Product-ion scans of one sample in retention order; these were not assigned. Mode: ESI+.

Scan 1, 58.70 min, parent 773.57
[{175.133, 120}, {184.073, 999}, {191.143, 799}, {192.146, 165}, {233.174, 51}, {313.274, 115}, {339.290, 53}, {383.086, 207}, {384.091, 66}, {509.228, 256}, {510.231, 129}, {533.192, 73}, {659.331, 98}, {660.334, 83}]

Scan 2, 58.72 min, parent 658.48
[{149.023, 103}, {157.122, 450}, {175.133, 999}, {176.136, 122}, {227.200, 306}, {228.204, 82}, {233.174, 466}, {313.274, 159}, {341.304, 144}, {389.251, 109}, {447.292, 156}, {505.334, 143}, {563.378, 157}, {621.418, 161}]

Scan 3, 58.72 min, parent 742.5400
[{157.122, 324}, {167.055, 261}, {175.133, 728}, {184.073, 203}, {233.175, 313}, {285.009, 199}, {299.061, 999}, {300.062, 278}, {301.059, 193}, {344.975, 232}, {359.028, 424}, {413.266, 426}, {488.394, 211}, {740.637, 233}]

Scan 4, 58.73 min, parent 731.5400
[{201.164, 233}, {211.075, 166}, {225.091, 999}, {226.094, 195}, {227.108, 214}, {233.174, 712}, {237.091, 610}, {251.107, 880}, {252.110, 217}, {265.122, 177}, {291.216, 176}, {359.028, 174}, {591.538, 232}, {620.595, 204}]

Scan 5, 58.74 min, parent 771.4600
[{175.133, 66}, {184.073, 303}, {191.143, 999}, {192.146, 135}, {383.086, 245}, {384.090, 60}, {477.128, 55}, {509.227, 382}, {510.230, 126}, {533.191, 96}, {603.268, 71}, {659.332, 158}, {660.334, 92}]

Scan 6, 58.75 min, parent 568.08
[{123.117, 139}, {137.132, 89}, {151.148, 48}, {227.200, 58}, {257.247, 66}, {299.258, 201}, {311.258, 118}, {313.273, 999}, {314.277, 128}, {325.273, 77}, {327.289, 69}, {535.472, 134}, {549.485, 49}, {551.500, 187}]

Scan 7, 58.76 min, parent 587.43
[{123.117, 72}, {137.133, 49}, {257.247, 52}, {299.258, 84}, {313.273, 999}, {314.277, 276}, {327.289, 69}, {551.503, 304}, {552.507, 148}]

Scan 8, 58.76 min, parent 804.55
[{175.133, 46}, {184.073, 312}, {189.016, 52}, {301.141, 300}, {302.144, 59}, {413.266, 999}, {414.269, 327}, {415.272, 48}]

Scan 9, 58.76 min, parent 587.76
[{123.117, 81}, {137.132, 44}, {175.133, 46}, {257.248, 48}, {299.258, 94}, {313.273, 999}, {314.277, 277}, {327.289, 67}, {551.503, 302}, {552.507, 130}]

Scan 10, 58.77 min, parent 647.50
[{135.117, 505}, {149.132, 109}, {157.122, 94}, {175.133, 138}, {177.164, 219}, {189.164, 87}, {259.242, 999}, {261.258, 166}, {269.226, 152}, {361.273, 168}, {363.289, 550}, {389.269, 155}, {391.284, 983}, {647.503, 197}]

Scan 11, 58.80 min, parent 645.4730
[{135.117, 528}, {149.023, 398}, {149.132, 114}, {157.122, 356}, {163.148, 113}, {175.133, 976}, {177.164, 340}, {189.163, 233}, {233.174, 302}, {259.242, 999}, {269.225, 169}, {313.274, 189}, {361.274, 497}, {389.268, 747}]

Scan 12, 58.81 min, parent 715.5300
[{149.023, 272}, {157.122, 107}, {175.133, 235}, {227.200, 180}, {233.175, 106}, {460.401, 179}, {461.403, 212}, {462.410, 48}, {474.416, 743}, {475.419, 999}, {476.422, 223}, {505.334, 52}, {712.645, 153}, {713.648, 735}]

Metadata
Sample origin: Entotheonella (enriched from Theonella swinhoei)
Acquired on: Q Exactive
Study: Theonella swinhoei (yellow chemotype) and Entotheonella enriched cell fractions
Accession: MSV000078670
